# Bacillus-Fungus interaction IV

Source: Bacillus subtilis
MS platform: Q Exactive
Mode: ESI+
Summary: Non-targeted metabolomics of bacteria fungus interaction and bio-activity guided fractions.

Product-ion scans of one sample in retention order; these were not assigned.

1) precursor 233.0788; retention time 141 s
> 50 %: 233.0788
10–50 %: 204.1003 205.1051

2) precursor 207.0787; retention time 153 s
> 50 %: 97.9914 193.0860
10–50 %: 116.0020 151.0755 165.0912
≤ 10 %: 91.0544 105.0700 114.0332 121.0411 123.0384 128.0124 130.0466 133.0648 134.0128 134.0425 137.0962 139.0180 143.0365 161.0600 175.0393 175.0747 194.0897

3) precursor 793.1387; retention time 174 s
> 50 %: 287.0327
10–50 %: 211.0167 551.0765
≤ 10 %: 243.0426 309.0145

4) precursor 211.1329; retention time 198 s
> 50 %: 85.0650 109.0648 121.1013 123.1169 147.1168 149.0599 165.1276 175.1120 183.1380 193.1225 211.1314
10–50 %: 81.0701 93.0701 105.0337 105.0700 107.0856 111.0442 111.0806 119.0856 139.0754 149.1327 151.1119

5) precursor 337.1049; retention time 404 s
> 50 %: 337.1045
≤ 10 %: 90.9768 91.9803 158.9644 183.7931 199.8047 209.9391

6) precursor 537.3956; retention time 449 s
> 50 %: 537.3955
10–50 %: 281.2966 282.2793
≤ 10 %: 125.0697 299.3059 434.7413

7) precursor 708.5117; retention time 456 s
> 50 %: 439.2036 495.2664 551.3295 607.3917
10–50 %: 327.0783 383.1418 663.4543
≤ 10 %: 91.9044 497.2757 553.3357 609.3937 665.4556

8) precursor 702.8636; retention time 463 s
> 50 %: 158.9643 226.9517
10–50 %: 90.9767 362.9267
≤ 10 %: 294.9384 430.9133

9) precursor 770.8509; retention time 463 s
> 50 %: 226.9517
10–50 %: 90.9767 158.9643 362.9267 430.9155
≤ 10 %: 294.9389
